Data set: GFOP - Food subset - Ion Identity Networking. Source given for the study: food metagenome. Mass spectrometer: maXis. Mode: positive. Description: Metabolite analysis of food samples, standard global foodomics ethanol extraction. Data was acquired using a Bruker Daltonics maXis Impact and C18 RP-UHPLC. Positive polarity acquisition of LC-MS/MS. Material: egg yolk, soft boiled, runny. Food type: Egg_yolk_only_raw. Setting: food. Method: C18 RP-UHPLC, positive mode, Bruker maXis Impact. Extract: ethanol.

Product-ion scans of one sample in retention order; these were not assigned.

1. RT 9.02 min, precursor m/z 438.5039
```text
436.3927 / 11
438.5044 / 100
```

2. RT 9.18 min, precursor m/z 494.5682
```text
184.0722 / 12
494.5665 / 100
```

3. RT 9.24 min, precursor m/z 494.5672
```text
184.0752 / 5
380.3330 / 6
381.3327 / 3
491.4562 / 2
494.5652 / 100
```

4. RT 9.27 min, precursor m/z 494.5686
```text
184.0721 / 7
242.2880 / 4
381.3369 / 3
494.5661 / 100
```

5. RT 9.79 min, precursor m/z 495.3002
```text
184.0716 / 1
495.3005 / 100
```

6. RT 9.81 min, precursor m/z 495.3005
```text
184.0744 / 3
242.2830 / 1
270.3169 / 1
363.2010 / 1
495.3009 / 100
```

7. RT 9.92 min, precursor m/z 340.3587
```text
86.0947 / 7
125.0000 / 15
184.0741 / 100
185.0722 / 6
228.2300 / 4
264.2691 / 51
265.2728 / 13
284.2953 / 17
338.3403 / 10
340.3562 / 79
```

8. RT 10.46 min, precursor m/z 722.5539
```text
184.0731 / 1
722.5544 / 100
```

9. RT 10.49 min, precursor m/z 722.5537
```text
184.0749 / 2
203.0547 / 1
539.5258 / 2
722.5543 / 100
```

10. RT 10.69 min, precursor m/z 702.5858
```text
184.0737 / 47
256.2626 / 13
266.2823 / 13
267.2864 / 4
284.2952 / 35
285.2992 / 6
302.3055 / 13
504.5161 / 7
522.5247 / 100
523.5284 / 42
524.5292 / 7
540.5359 / 38
541.5353 / 15
```

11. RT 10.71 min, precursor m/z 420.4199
```text
93.0733 / 4
100.0733 / 4
107.0872 / 6
109.0988 / 12
135.1161 / 9
136.1153 / 4
168.1399 / 4
322.3471 / 4
323.3515 / 5
334.3459 / 6
335.3479 / 5
336.3269 / 25
337.3329 / 8
352.3575 / 15
353.3583 / 6
362.3812 / 9
364.3612 / 10
365.3648 / 7
388.4015 / 5
420.4216 / 100
```

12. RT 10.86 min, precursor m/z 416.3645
```text
150.0682 / 23
151.0757 / 100
152.0801 / 15
177.0911 / 6
191.1069 / 20
416.3654 / 30
```

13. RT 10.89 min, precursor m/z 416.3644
```text
122.0742 / 4
123.0812 / 6
150.0689 / 15
151.0754 / 100
152.0804 / 10
177.0933 / 8
191.1068 / 15
416.3640 / 24
```

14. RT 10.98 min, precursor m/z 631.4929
```text
293.2082 / 7
319.2232 / 3
321.2322 / 2
349.2410 / 2
376.2479 / 2
585.5286 / 2
628.4699 / 15
629.4734 / 8
631.4913 / 100
```

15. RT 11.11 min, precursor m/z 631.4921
```text
293.2067 / 16
339.2919 / 8
349.2343 / 6
628.4766 / 5
628.7593 / 11
629.0942 / 14
629.3744 / 97
629.5575 / 14
631.4897 / 100
```

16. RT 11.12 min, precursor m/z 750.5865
```text
184.0738 / 45
185.0782 / 4
586.4532 / 2
750.5879 / 100
```

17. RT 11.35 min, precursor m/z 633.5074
```text
321.2442 / 4
630.4749 / 5
631.4695 / 3
631.5514 / 3
633.5061 / 100
```

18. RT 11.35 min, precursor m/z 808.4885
```text
167.9790 / 9
184.0737 / 11
185.9900 / 4
264.2674 / 1
301.2114 / 4
373.2098 / 9
374.2148 / 2
415.2195 / 3
480.2506 / 3
481.2506 / 1
487.2247 / 5
488.2210 / 2
552.2476 / 6
553.2573 / 1
623.4909 / 2
671.4913 / 1
808.4859 / 100
```

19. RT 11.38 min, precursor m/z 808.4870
```text
167.9800 / 6
184.0730 / 14
185.0775 / 1
185.9906 / 3
301.2103 / 3
373.2094 / 4
415.2220 / 2
480.2434 / 3
487.2200 / 4
488.2321 / 2
530.2666 / 2
552.2491 / 5
553.2511 / 2
671.5098 / 2
805.5467 / 2
808.4874 / 100
```

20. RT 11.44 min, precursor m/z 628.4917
```text
291.1953 / 12
560.5032 / 100
561.5056 / 41
562.5019 / 9
```

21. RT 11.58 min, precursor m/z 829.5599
```text
533.2563 / 10
549.2518 / 8
550.2556 / 21
551.2659 / 77
552.2682 / 36
553.2700 / 5
643.4635 / 10
685.4209 / 5
767.4640 / 4
826.5353 / 6
827.5413 / 4
829.5611 / 100
```

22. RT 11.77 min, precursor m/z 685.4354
```text
497.2690 / 1
685.4359 / 100
```

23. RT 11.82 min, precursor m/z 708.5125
```text
439.2038 / 10
495.2672 / 62
496.2713 / 20
497.2739 / 5
551.3285 / 96
552.3332 / 34
553.3365 / 7
607.3918 / 100
608.3961 / 43
609.3985 / 9
663.4539 / 94
664.4581 / 45
665.4589 / 11
```

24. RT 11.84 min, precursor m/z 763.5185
```text
101.0715 / 100
102.0737 / 6
239.2375 / 4
313.2749 / 4
354.2796 / 5
623.5038 / 90
624.5079 / 36
625.5137 / 7
```

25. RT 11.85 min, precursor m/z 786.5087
```text
120.9663 / 21
123.0910 / 6
124.0874 / 76
125.0839 / 21
145.9980 / 6
164.0087 / 48
415.2194 / 6
487.2227 / 10
495.2657 / 4
551.3293 / 6
607.3901 / 4
623.5048 / 35
624.5057 / 17
645.4853 / 100
646.4876 / 41
647.4932 / 8
663.4617 / 4
663.4917 / 5
743.4620 / 47
744.4655 / 25
745.4692 / 4
786.5049 / 77
```

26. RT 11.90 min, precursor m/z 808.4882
```text
167.9797 / 6
184.0727 / 11
185.9896 / 3
301.2075 / 4
373.2077 / 4
415.2246 / 3
480.2468 / 3
487.2215 / 7
488.2306 / 2
534.2632 / 20
535.2708 / 44
536.2779 / 5
552.2447 / 6
639.5021 / 3
640.5040 / 2
671.5089 / 3
765.4547 / 3
808.4886 / 100
```

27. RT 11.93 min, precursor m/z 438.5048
```text
436.4835 / 4
438.5048 / 100
```

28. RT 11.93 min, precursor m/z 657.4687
```text
589.4808 / 100
590.4860 / 43
591.4855 / 11
```

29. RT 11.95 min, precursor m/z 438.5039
```text
436.4879 / 7
438.5029 / 100
```

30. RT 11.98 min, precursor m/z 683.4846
```text
615.4960 / 100
616.4993 / 46
617.4956 / 8
```
